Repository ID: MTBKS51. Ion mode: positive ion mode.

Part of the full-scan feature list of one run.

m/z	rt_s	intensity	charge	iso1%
527.429	924	9.1e1	-	-
467.422	924	8.9e1	-	-
632.597	924	7.7e1	-	-
622.621	924	7.2e1	-	-
441.330	924	6.5e1	-	-
357.257	924	6.1e1	-	-
291.254	924	3.8e1	-	-
405.307	924	3.6e1	-	-
534.487	925	1.5e2	-	-
284.909	925	9.5e1	1	28
465.410	925	9.5e1	-	-
513.412	925	7.7e1	-	-
469.355	925	5.2e1	-	-
760.568	925	3.8e1	-	-
302.894	925	3.4e1	-	-
140.995	925	1.3e2	-	-
594.581	925	9.9e1	-	-
702.535	925	9.0e1	-	-
544.483	925	9.0e1	-	-
634.615	925	8.2e1	-	-
558.498	925	8.0e1	-	-
501.396	925	8.0e1	-	-
610.615	925	6.4e1	-	-
730.555	925	3.7e1	-	-
651.648	925	3.6e1	-	-
452.396	926	1.1e2	-	-
573.473	926	9.5e1	-	-
433.347	926	8.8e1	-	-
525.503	926	7.5e1	-	-
559.489	926	7.3e1	-	-
488.400	926	6.8e1	-	-
688.515	926	4.5e1	-	-
434.354	926	4.3e1	-	-
426.392	926	4.1e1	-	-
572.464	926	1.5e2	-	-
243.883	926	1.2e2	-	-
556.454	926	1.0e2	-	-
620.602	926	1.0e2	-	-
535.492	926	1.0e2	-	-
477.402	926	9.7e1	-	-
580.572	926	8.8e1	-	-
463.395	926	8.5e1	-	-
588.537	926	7.9e1	-	-
436.372	926	6.1e1	-	-
663.477	926	5.1e1	-	-
514.431	926	5.1e1	-	-
553.435	926	4.7e1	-	-
156.993	926	3.5e1	-	-
533.361	926	3.3e1	-	-
141.983	927	1.4e2	-	-
505.439	927	1.0e2	-	-
560.505	927	1.0e2	-	-
604.563	927	9.6e1	-	-
537.495	927	9.2e1	-	-
648.632	927	7.8e1	-	-
515.423	927	7.6e1	-	-
457.348	927	5.9e1	-	-
363.275	927	5.5e1	-	-
644.476	927	5.5e1	-	-
575.416	927	5.3e1	-	-
427.381	927	4.9e1	-	-
420.345	927	4.2e1	-	-
361.246	927	3.9e1	-	-
444.342	927	3.8e1	-	-
256.909	927	3.3e1	-	-
542.436	927	1.0e2	-	-
544.472	927	8.7e1	-	-
597.496	927	6.1e1	-	-
554.444	927	6.1e1	-	-
394.346	927	3.9e1	-	-
556.570	927	3.7e1	-	-
604.399	927	3.5e1	-	-
555.441	928	6.6e1	-	-
425.370	928	6.1e1	-	-
647.518	928	4.3e1	-	-
365.283	928	3.5e1	-	-
511.390	928	4.8e1	-	-
747.567	928	4.2e1	-	-
368.309	928	3.8e1	-	-
678.257	928	3.8e1	-	-
479.426	929	1.1e2	-	-
608.601	929	1.0e2	-	-
615.503	929	9.8e1	-	-
590.544	929	9.6e1	-	-
498.500	929	8.5e1	-	-
585.481	929	7.4e1	-	-
662.648	929	6.6e1	-	-
626.533	929	4.3e1	-	-
378.341	929	3.8e1	-	-
595.600	929	3.7e1	-	-
506.463	929	1.4e2	-	-
470.460	929	7.6e1	-	-
646.612	929	7.1e1	-	-
439.392	929	6.3e1	-	-
593.571	929	6.0e1	-	-
456.440	929	6.0e1	-	-
408.354	929	5.8e1	-	-
442.427	929	4.3e1	-	-
489.406	930	1.2e2	-	-
614.483	930	1.2e2	-	-
503.417	930	1.1e2	-	-
596.607	930	6.5e1	-	-
554.563	930	6.3e1	-	-
751.515	930	4.7e1	-	-
716.524	930	4.4e1	-	-
610.511	930	4.2e1	-	-
649.638	930	4.1e1	-	-
560.512	931	1.2e2	-	-
519.455	931	9.9e1	-	-
419.332	931	9.8e1	-	-
578.548	931	9.2e1	-	-
618.587	931	8.7e1	-	-
569.479	931	6.7e1	-	-
245.877	931	6.2e1	-	-
354.279	931	3.4e1	-	-
498.492	931	9.9e1	-	-
462.385	931	6.9e1	-	-
525.418	931	5.4e1	-	-
638.646	931	5.0e1	-	-
427.389	931	4.4e1	-	-
486.492	931	3.6e1	-	-
605.548	932	8.1e1	-	-
582.584	932	7.2e1	-	-
673.534	932	4.3e1	-	-
486.394	932	4.0e1	-	-
339.264	932	3.6e1	-	-
440.363	932	1.5e2	-	-
524.505	932	1.5e2	-	-
546.494	932	1.4e2	-	-
517.438	932	1.2e2	-	-
530.455	932	1.1e2	-	-
559.493	932	8.2e1	-	-
335.279	932	7.7e1	-	-
575.520	932	7.2e1	-	-
676.665	932	5.5e1	-	-
712.628	932	5.3e1	-	-
165.988	932	5.2e1	-	-
664.656	932	5.2e1	-	-
760.579	932	3.9e1	-	-
103.958	932	3.4e1	-	-
592.565	933	1.1e2	-	-
578.556	933	1.0e2	-	-
610.616	933	5.9e1	-	-
514.526	933	3.9e1	-	-
625.632	933	3.9e1	-	-
659.625	933	3.4e1	-	-
509.467	933	1.3e2	-	-
495.452	933	1.2e2	-	-
476.401	933	9.6e1	-	-
512.513	933	8.9e1	-	-
568.562	933	7.5e1	-	-
391.294	933	7.4e1	-	-
613.524	933	6.1e1	-	-
489.396	934	1.3e2	-	-
560.502	934	1.1e2	-	-
594.592	934	1.1e2	-	-
555.464	934	8.7e1	-	-
461.371	934	8.7e1	-	-
411.348	934	7.7e1	-	-
146.980	934	5.7e1	-	-
351.269	934	5.5e1	-	-
619.587	934	5.4e1	-	-
581.479	934	5.3e1	-	-
469.349	934	4.9e1	-	-
790.583	934	4.9e1	-	-
707.491	934	4.4e1	-	-
661.636	934	4.1e1	-	-
499.501	934	3.9e1	-	-
494.460	934	1.4e2	-	-
504.443	934	9.5e1	-	-
559.488	934	9.2e1	-	-
502.425	934	8.8e1	-	-
443.334	934	8.7e1	-	-
513.408	934	8.5e1	-	-
439.384	934	7.6e1	-	-
593.573	934	7.6e1	-	-
632.591	934	7.5e1	-	-
596.493	934	4.9e1	-	-
644.493	934	4.9e1	-	-
341.278	934	4.8e1	-	-
415.298	934	4.8e1	-	-
497.371	934	3.9e1	-	-
327.261	934	3.3e1	-	-
475.401	935	1.5e2	-	-
542.441	935	1.1e2	-	-
580.556	935	1.1e2	-	-
423.353	935	1.0e2	-	-
551.521	935	9.8e1	-	-
543.444	935	9.6e1	-	-
577.533	935	7.8e1	-	-
502.411	935	7.7e1	-	-
653.529	935	4.7e1	-	-
534.495	935	1.5e2	-	-
524.510	935	1.4e2	-	-
600.508	935	1.2e2	-	-
481.441	935	9.4e1	-	-
670.577	935	8.3e1	-	-
596.600	935	7.5e1	-	-
579.551	935	7.3e1	-	-
429.314	935	5.2e1	-	-
149.024	935	4.8e1	-	-
440.358	936	1.5e2	-	-
535.485	936	1.2e2	-	-
503.425	936	1.1e2	-	-
606.588	936	1.1e2	-	-
453.408	936	9.8e1	-	-
484.479	936	8.7e1	-	-
409.347	936	8.0e1	-	-
541.437	936	7.7e1	-	-
664.665	936	6.5e1	-	-
427.379	936	5.6e1	-	-
686.555	936	5.1e1	-	-
567.461	936	4.8e1	-	-
651.632	936	4.7e1	-	-
393.305	936	4.1e1	-	-
751.513	936	4.1e1	-	-
499.508	936	3.7e1	-	-
549.503	936	1.3e2	-	-
537.496	936	1.2e2	-	-
746.564	936	7.3e1	-	-
245.882	936	6.1e1	-	-
668.607	936	5.6e1	-	-
354.294	936	4.1e1	-	-
577.394	936	3.8e1	-	-
286.909	936	3.6e1	-	-
556.445	937	1.2e2	-	-
702.543	937	9.5e1	-	-
563.528	937	9.3e1	-	-
527.430	937	9.0e1	-	-
501.401	937	8.7e1	-	-
648.633	937	7.4e1	-	-
662.638	937	7.4e1	-	-
470.460	937	7.2e1	-	-
540.437	937	7.1e1	-	-
650.653	937	6.0e1	-	-
609.614	937	5.3e1	-	-
291.252	937	4.8e1	-	-
541.545	937	4.8e1	-	-
674.506	937	4.1e1	-	-
393.319	937	3.9e1	-	-
368.302	937	3.7e1	-	-
552.537	937	1.4e2	-	-
533.471	937	1.3e2	-	-
513.417	937	9.8e1	-	-
473.370	937	9.1e1	-	-
622.614	937	8.9e1	-	-
585.489	937	8.8e1	-	-
419.338	937	8.0e1	-	-
625.520	937	6.8e1	-	-
534.490	938	1.5e2	-	-
518.457	938	1.1e2	-	-
461.380	938	9.9e1	-	-
223.987	938	7.5e1	-	-
659.515	938	5.9e1	-	-
671.547	938	5.7e1	-	-
638.655	938	5.6e1	-	-
511.392	938	5.6e1	-	-
611.520	938	5.1e1	-	-
527.531	938	4.9e1	-	-
521.473	938	1.3e2	-	-
546.494	938	1.3e2	-	-
519.456	938	1.2e2	-	-
537.508	938	1.1e2	-	-
559.470	938	9.6e1	-	-
575.523	938	9.6e1	-	-
582.581	938	7.5e1	-	-
575.409	938	5.2e1	-	-
415.305	938	4.9e1	-	-
685.570	938	4.6e1	-	-
440.363	939	1.5e2	-	-
606.575	939	1.1e2	-	-
565.534	939	8.9e1	-	-
568.576	939	7.6e1	-	-
555.445	939	7.3e1	-	-
363.279	939	6.7e1	-	-
149.953	939	5.1e1	-	-
395.337	939	3.7e1	-	-
679.686	939	3.2e1	-	-
463.390	939	1.1e2	-	-
423.348	939	1.1e2	-	-
498.397	939	1.1e2	-	-
433.346	939	1.0e2	-	-
182.962	939	9.9e1	-	-
746.555	939	8.3e1	-	-
612.506	939	8.2e1	-	-
581.573	939	6.6e1	-	-
486.388	939	6.3e1	-	-
273.165	939	5.3e1	-	-
716.536	939	4.7e1	-	-
663.462	939	4.6e1	-	-
663.650	939	3.9e1	-	-
375.274	939	3.6e1	-	-
704.708	939	3.5e1	-	-
706.707	939	3.4e1	-	-
373.236	939	3.4e1	-	-
445.323	940	1.2e2	-	-
477.409	940	1.2e2	-	-
505.442	940	1.2e2	-	-
478.426	940	1.0e2	-	-
452.402	940	9.9e1	-	-
632.602	940	8.3e1	1	61
569.456	940	6.6e1	-	-
740.650	940	4.2e1	-	-
381.321	940	4.0e1	-	-
650.525	940	3.5e1	-	-
493.436	940	1.2e2	-	-
451.383	940	1.1e2	-	-
558.488	940	1.0e2	-	-
584.492	940	9.7e1	-	-
630.473	940	4.9e1	-	-
699.590	940	4.9e1	-	-
102.087	940	3.9e1	-	-
368.310	940	3.8e1	-	-
517.440	941	1.1e2	-	-
539.524	941	9.3e1	-	-
478.419	941	8.5e1	-	-
624.630	941	7.8e1	-	-
422.362	941	7.6e1	-	-
531.439	941	1.3e2	-	-
488.400	941	7.1e1	-	-
613.521	941	7.0e1	-	-
568.467	941	6.8e1	-	-
700.534	941	5.7e1	-	-
569.565	941	5.3e1	-	-
668.593	941	5.2e1	-	-
485.383	942	1.2e2	-	-
590.558	942	1.2e2	-	-
571.472	942	1.2e2	-	-
423.355	942	1.1e2	-	-
561.506	942	1.0e2	-	-
596.595	942	8.6e1	-	-
582.591	942	8.4e1	-	-
366.318	942	7.4e1	-	-
646.619	942	7.2e1	1	66
595.588	942	7.0e1	-	-
630.588	942	6.7e1	-	-
640.559	942	6.0e1	-	-
363.271	942	5.6e1	-	-
661.625	942	4.5e1	-	-
217.101	942	4.3e1	-	-
513.529	942	4.1e1	-	-
581.459	942	3.7e1	-	-
387.269	942	3.5e1	-	-
338.339	942	1.5e2	-	-
461.375	942	1.1e2	-	-
575.511	942	8.8e1	-	-
450.387	942	8.4e1	-	-
467.424	942	8.3e1	-	-
676.647	942	5.6e1	-	-
707.488	942	5.0e1	-	-
651.644	942	4.9e1	-	-
479.418	943	1.2e2	-	-
656.563	943	1.0e2	-	-
577.537	943	9.3e1	-	-
543.450	943	8.6e1	-	-
384.344	943	6.4e1	-	-
698.617	943	6.2e1	-	-
690.675	943	4.8e1	-	-
499.497	943	3.9e1	-	-
405.314	943	3.6e1	-	-
503.424	943	1.3e2	-	-
573.476	943	1.3e2	-	-
424.361	943	1.1e2	-	-
545.473	943	1.1e2	-	-
547.493	943	1.0e2	-	-
456.440	943	6.8e1	-	-
408.350	943	5.9e1	-	-
420.337	943	4.3e1	-	-
494.798	943	3.6e1	-	-
286.906	943	3.5e1	-	-
621.422	943	3.5e1	-	-
465.396	944	1.3e2	-	-
586.493	944	1.2e2	-	-
485.378	944	1.1e2	-	-
632.592	944	9.3e1	-	-
609.603	944	7.8e1	-	-
675.501	944	6.0e1	-	-
394.344	944	5.0e1	-	-
611.618	944	4.2e1	-	-
402.284	944	3.8e1	-	-
715.194	944	3.3e1	-	-
453.400	944	1.2e2	-	-
667.548	944	4.8e1	-	-
688.663	944	4.6e1	-	-
672.647	944	4.2e1	-	-
442.433	944	4.0e1	-	-
339.343	944	3.9e1	-	-
451.391	945	1.1e2	-	-
473.362	945	9.6e1	-	-
407.328	945	6.5e1	-	-
627.524	945	6.3e1	-	-
313.235	945	4.9e1	-	-
458.358	945	4.2e1	-	-
927.247	945	3.5e1	-	-
566.554	945	1.3e2	-	-
487.379	945	1.2e2	-	-
452.396	945	1.2e2	-	-
443.338	945	1.0e2	-	-
439.386	945	8.3e1	-	-
641.543	945	6.9e1	-	-
